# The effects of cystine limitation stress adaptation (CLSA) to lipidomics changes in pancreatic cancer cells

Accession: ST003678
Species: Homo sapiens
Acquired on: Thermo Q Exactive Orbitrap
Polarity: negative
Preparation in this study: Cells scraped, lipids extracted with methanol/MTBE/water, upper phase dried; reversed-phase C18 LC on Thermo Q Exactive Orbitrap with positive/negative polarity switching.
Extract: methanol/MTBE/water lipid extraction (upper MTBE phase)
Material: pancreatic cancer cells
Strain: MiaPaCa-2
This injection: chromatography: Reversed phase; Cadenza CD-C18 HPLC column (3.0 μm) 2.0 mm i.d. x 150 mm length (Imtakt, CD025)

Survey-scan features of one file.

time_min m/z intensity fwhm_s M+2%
28.16 267.0103 7.4e4 22 -
28.16 495.0285 5.1e4 101 -
28.16 431.0164 4.9e4 66 -
28.18 1121.9276 6.1e4 13 -
28.18 288.9756 5.8e4 26 -
28.18 252.9946 5.3e4 38 -
28.21 979.8042 1.1e5 14 -
28.21 714.5065 6.1e4 8 -
28.25 953.7895 2.5e5 9 -
28.25 915.7719 1.0e5 8 -
28.29 1095.9118 1.7e5 11 -
28.29 702.0007 1.2e5 9 -
28.32 367.0040 5.0e4 75 -
28.40 287.0327 6.6e4 133 -
28.43 955.8045 1.2e5 22 -
28.43 242.1767 7.8e4 235 -
28.43 275.1502 5.1e4 39 -
28.46 255.2333 6.5e4 178 -
28.46 433.0486 6.4e4 175 -
28.46 183.0338 5.7e4 45 -
28.51 172.0989 6.5e4 236 -
28.54 943.8051 1.3e5 7 -
28.54 981.8195 1.1e5 10 -
28.54 415.0218 5.4e4 251 -
28.57 223.0205 1.0e5 54 -
28.57 1123.9424 9.7e4 11 -
28.57 186.1143 6.2e4 157 -
28.60 917.7873 3.1e5 8 -
28.60 223.9788 9.7e4 191 -
28.60 451.0392 7.9e4 220 -
28.66 209.0049 1.5e5 54 -
28.66 891.7721 9.5e4 10 -
28.66 146.9396 7.1e4 91 -
28.68 957.8203 2.4e5 14 -
28.68 206.9734 1.2e5 89 -
28.68 200.1300 6.3e4 151 -
28.68 368.9999 6.3e4 58 -
28.68 192.9899 5.2e4 189 -
28.74 227.0542 1.1e5 19 -
28.74 387.0268 1.1e5 227 -
28.74 212.9799 1.1e5 96 -
28.74 401.0425 6.3e4 187 -
28.74 375.2031 5.0e4 227 -
28.77 931.8027 5.2e5 10 -
28.81 154.9752 8.7e4 72 -
28.81 223.0465 5.6e4 43 -
28.81 178.9787 5.2e4 141 -
28.90 804.5814 1.6e5 20 -
28.90 209.9275 1.0e5 36 -
28.90 207.9318 5.9e4 128 -
28.99 426.9243 5.9e4 36 -
29.03 154.9972 5.8e4 103 -
29.07 142.9971 5.6e4 98 -
29.11 213.0387 2.2e5 52 -
29.11 335.0141 6.7e4 136 -
29.15 241.0335 8.8e4 57 -
29.20 994.9445 9.9e4 174 -
29.24 351.0456 5.0e4 64 -
29.29 1013.8819 1.0e5 10 -
29.29 157.0127 6.6e4 123 -
29.52 230.0289 7.5e4 94 -
29.52 229.9699 7.1e4 116 -
29.52 519.0268 6.4e4 276 -
29.57 385.0114 5.5e4 187 -
29.60 804.5816 1.9e5 12 -
29.64 225.8979 1.0e5 80 -
29.77 162.0207 6.3e4 293 -
29.77 735.7276 4.9e4 12 -
29.81 197.9639 2.8e5 133 -
29.89 749.7453 5.9e4 14 -
29.93 1044.9388 7.0e4 20 -
29.97 215.8690 9.9e4 37 -
29.97 239.9499 7.9e4 84 -
29.97 257.0060 6.5e4 119 -
29.97 205.8404 5.7e4 79 -
29.97 207.8374 4.9e4 82 -
30.11 763.7610 5.6e4 20 -
30.15 296.9984 5.0e4 229 -
30.27 777.7766 5.5e4 23 -
30.31 170.9451 6.0e4 108 -
30.51 804.5811 1.5e5 9 -
30.61 238.9322 2.1e5 158 -
30.61 805.8071 5.1e4 24 -
30.68 515.7872 7.7e4 105 -
30.68 205.8404 5.6e4 38 -
30.72 498.7844 1.8e5 97 -
30.72 557.8355 1.2e5 54 -
30.72 469.7818 8.9e4 79 -
30.72 409.3120 7.0e4 85 -
30.72 243.9533 5.9e4 66 -
30.75 819.8225 6.2e4 23 -
30.89 240.9293 7.5e4 125 -
30.93 146.9396 5.9e4 80 -
30.93 322.8936 5.5e4 82 -
30.93 833.8376 5.2e4 28 -
30.97 226.9635 6.6e4 82 -
30.97 500.7850 6.4e4 127 -
31.04 308.9165 9.5e4 131 -
31.08 306.9195 2.7e5 137 -
31.08 258.9160 7.1e4 151 -
31.08 199.1095 5.9e4 126 -
31.08 215.1658 5.5e4 330 -
31.16 247.0010 6.8e4 169 -
31.24 481.4268 6.8e4 69 -
31.24 403.0216 5.4e4 41 -
31.28 423.3277 1.1e5 180 -
31.28 217.8661 6.5e4 162 -
31.28 527.8723 5.0e4 36 -
31.34 323.9097 6.6e4 75 -
31.34 581.5280 5.8e4 48 -
31.34 165.9799 5.0e4 58 -
31.42 376.9041 7.3e4 100 -
31.42 458.8686 5.8e4 85 -
31.42 432.8666 4.8e4 49 -
31.44 374.9072 2.2e5 108 -
31.44 609.5608 7.5e4 100 -
31.44 311.2022 7.2e4 99 -
31.44 391.8974 5.9e4 68 -
31.44 349.9126 5.2e4 64 -
31.47 291.1088 5.0e4 36 -
31.50 259.9362 1.6e5 120 -
31.54 150.0028 9.3e4 385 -
31.54 326.9038 5.7e4 61 -
31.54 332.2812 5.7e4 68 -
31.54 263.0775 4.9e4 32 -
31.57 277.1448 5.0e4 50 -
31.61 367.2649 1.1e5 119 -
31.65 442.8948 2.1e5 102 -
31.65 151.0886 1.5e5 163 -
31.65 194.0830 1.1e5 308 -
31.65 465.1987 6.4e4 29 -
31.65 390.8813 6.0e4 23 -
31.65 435.2245 4.9e4 32 -
31.72 474.8798 1.7e5 131 -
31.72 379.2693 8.9e4 82 -
31.72 580.8677 6.1e4 34 -
31.72 459.8849 5.8e4 68 -
31.76 478.8740 7.1e4 80 -
31.76 415.1980 5.4e4 60 -
31.80 472.8829 9.7e4 156 -
31.80 357.1561 8.7e4 26 -
31.80 153.1043 8.0e4 138 -
31.80 299.1504 6.7e4 76 -
31.80 526.8562 5.7e4 14 -
31.80 376.1702 5.4e4 27 -
31.84 463.2193 2.1e5 40 -
31.84 510.8823 2.1e5 80 -
31.84 403.1981 1.8e5 46 -
31.84 447.2245 1.6e5 44 -
31.84 537.2555 1.6e5 28 -
31.84 417.1773 1.4e5 42 -
31.84 519.2452 1.1e5 26 -
31.84 283.1191 9.5e4 52 -
31.84 444.8919 9.2e4 32 -
31.84 152.0363 8.8e4 155 -
31.84 473.2035 8.6e4 23 -
31.84 553.2502 8.2e4 48 -
31.84 377.1825 7.5e4 66 -
31.84 331.1768 5.6e4 42 -
31.84 533.0422 5.3e4 25 -
31.88 469.9140 2.5e5 78 -
31.88 505.2660 8.1e4 27 -
31.88 459.2244 8.1e4 22 -
31.88 365.1825 7.8e4 8 -
31.88 477.1985 7.6e4 41 -
31.88 166.0518 6.1e4 96 -
31.88 593.2831 6.0e4 14 -
31.88 204.9738 6.0e4 9 -
31.88 395.1566 5.1e4 13 -
31.88 365.1464 5.0e4 39 -
31.91 257.9394 4.9e5 120 -
31.91 359.1718 1.5e5 25 -
31.91 493.2298 1.4e5 42 -
31.91 521.2607 1.3e5 39 -
31.91 509.2245 1.2e5 20 -
31.91 505.2296 1.0e5 13 -
31.91 213.0160 9.5e4 96 -
31.91 287.1504 8.3e4 20 -
31.91 533.2608 7.5e4 19 -
31.91 420.1966 7.4e4 44 -
31.91 594.8447 6.9e4 19 -
31.91 305.1610 6.9e4 52 -
31.91 577.2882 6.4e4 28 -
31.91 431.2295 6.1e4 19 -
31.91 225.0773 5.8e4 18 -
31.91 319.1040 5.6e4 36 -
31.94 578.8716 2.2e5 60 -
31.94 605.8901 2.0e5 61 -
31.94 491.2141 1.0e5 38 -
31.94 387.1668 9.8e4 26 -
31.94 315.1090 9.3e4 32 -
31.94 421.1721 9.1e4 22 -
31.94 165.1042 8.5e4 160 -
31.94 609.8950 7.6e4 16 -
31.94 417.2137 6.7e4 52 -
31.94 436.1917 6.2e4 25 -
31.94 503.2505 6.0e4 32 -
31.94 716.8474 6.0e4 16 -
31.94 405.2138 5.8e4 35 -
31.94 332.1437 5.8e4 23 -
31.94 174.0861 5.6e4 69 -
31.99 479.2142 2.2e5 38 -
31.99 423.1883 9.9e4 22 -
31.99 437.2036 8.7e4 20 -
31.99 156.9819 8.7e4 42 -
31.99 445.2086 8.1e4 43 -
31.99 317.9660 7.8e4 33 -
31.99 489.2350 7.3e4 26 -
31.99 236.9305 6.7e4 38 -
32.02 630.8885 3.8e5 53 -
32.02 537.9017 2.1e5 58 -
32.02 944.8198 1.4e5 36 -
32.02 741.8655 1.2e5 30 -
32.02 685.8706 1.2e5 14 -
32.02 433.2087 1.2e5 39 -
32.02 419.1566 8.0e4 28 -
32.02 407.1567 7.9e4 28 -
32.02 617.8811 7.2e4 27 -
32.02 535.2395 7.1e4 28 -
32.02 745.8703 6.8e4 26 -
32.02 877.8410 6.7e4 9 -
32.08 646.8608 2.0e5 64 -
32.08 391.1980 1.3e5 46 -
32.08 421.2088 9.8e4 16 -
32.08 918.8142 7.5e4 20 -
32.08 868.8426 6.4e4 24 -
32.08 417.0171 5.2e4 30 -
32.11 808.8389 2.3e5 40 -
32.11 809.8529 1.1e5 28 -
32.11 596.8882 9.6e4 11 -
32.11 719.8645 9.5e4 19 -
32.11 631.3887 8.4e4 11 -
32.11 643.8883 8.1e4 26 -
32.11 463.1827 7.2e4 31 -
32.11 826.8580 7.1e4 18 -
32.11 699.3766 7.0e4 19 -
32.14 401.9262 2.9e5 95 -
32.14 562.9005 2.2e5 66 -
32.14 782.8386 1.7e5 21 -
32.14 850.8285 1.2e5 33 -
32.14 664.8760 1.0e5 33 -
32.14 196.9477 1.0e5 31 -
32.14 753.8599 8.7e4 10 -
32.14 733.3699 8.2e4 19 -
32.14 507.8763 7.4e4 55 -
32.18 400.9101 5.5e5 55 -
32.18 792.8655 4.8e5 37 -
32.18 604.8727 4.4e5 55 -
32.18 672.8610 3.1e5 48 -
32.18 928.8409 1.6e5 35 -
32.18 622.8948 1.6e5 31 -
32.18 834.8518 1.6e5 33 -
32.18 371.9016 1.6e5 41 -
32.18 299.9195 1.3e5 37 -
32.18 500.7847 1.0e5 19 -
32.18 233.9310 9.8e4 40 -
32.18 1012.8062 9.5e4 17 -
32.18 970.8286 8.4e4 19 -
32.18 643.8532 7.5e4 18 -
32.18 689.8536 7.0e4 46 -
32.18 168.0311 5.9e4 33 -
32.21 468.8974 5.7e5 52 -
32.21 698.8769 3.1e5 51 -
32.21 860.8542 2.6e5 39 -
32.21 766.8654 2.5e5 42 -
32.21 714.8488 1.7e5 60 -
32.21 902.8403 1.4e5 24 -
32.21 303.9139 1.1e5 35 -
32.21 276.0350 9.7e4 14 -
32.21 181.9774 8.7e4 35 -
32.21 800.8542 8.6e4 14 -
32.21 367.9069 8.3e4 19 -
32.21 439.8891 8.0e4 31 -
32.21 651.8754 7.8e4 28 -
32.21 189.9323 7.6e4 9 -
32.21 326.9040 7.0e4 21 -
32.21 549.2552 6.9e4 22 -
32.24 536.8844 4.5e5 54 -
32.24 758.8718 9.1e4 31 -
32.24 665.3808 7.8e4 17 -
32.24 673.3726 7.6e4 22 -
32.24 706.8600 6.7e4 28 -
32.28 332.9224 5.5e5 59 -
32.28 876.8299 1.6e5 40 -
32.28 673.8797 1.5e5 39 -
32.28 494.9117 1.5e5 76 -
32.28 454.9278 9.1e4 17 -
32.28 996.8288 9.0e4 44 -
32.28 241.0334 8.9e4 16 -
32.28 484.8710 8.4e4 16 -
32.28 711.8762 8.2e4 21 -
32.28 677.8842 7.4e4 33 -
32.28 767.3658 6.3e4 35 -
32.31 264.9346 4.4e5 44 -
32.31 756.8287 7.8e4 18 -
32.31 621.8645 6.9e4 39 -
32.31 597.3938 6.6e4 12 -
32.31 787.8537 5.6e4 28 -
32.31 186.0860 5.5e4 21 -
32.35 732.8647 9.8e4 33 -
32.35 609.8949 8.4e4 11 -
32.35 688.8393 7.6e4 31 -
32.35 662.8332 6.5e4 12 -
32.35 638.8716 6.1e4 8 -
32.38 740.8491 2.4e5 46 -
32.38 690.8836 9.8e4 31 -
32.38 417.0008 6.7e4 23 -
32.42 160.9769 9.4e4 17 -
32.42 553.8761 6.1e4 64 -
32.42 824.8152 6.0e4 10 -
32.42 416.8838 5.5e4 25 -
32.49 620.8487 6.5e4 13 -
32.49 552.8581 5.8e4 52 -
32.54 160.9770 8.6e4 9 -
32.54 467.0152 5.0e4 15 -
32.57 335.0144 5.3e4 22 -
32.57 183.1035 4.8e4 13 -
32.61 293.0065 5.1e4 20 -
32.61 702.8820 4.8e4 30 -
32.64 222.9842 5.0e4 11 -
32.71 566.9042 7.5e4 27 -
32.75 207.9318 9.7e4 20 -
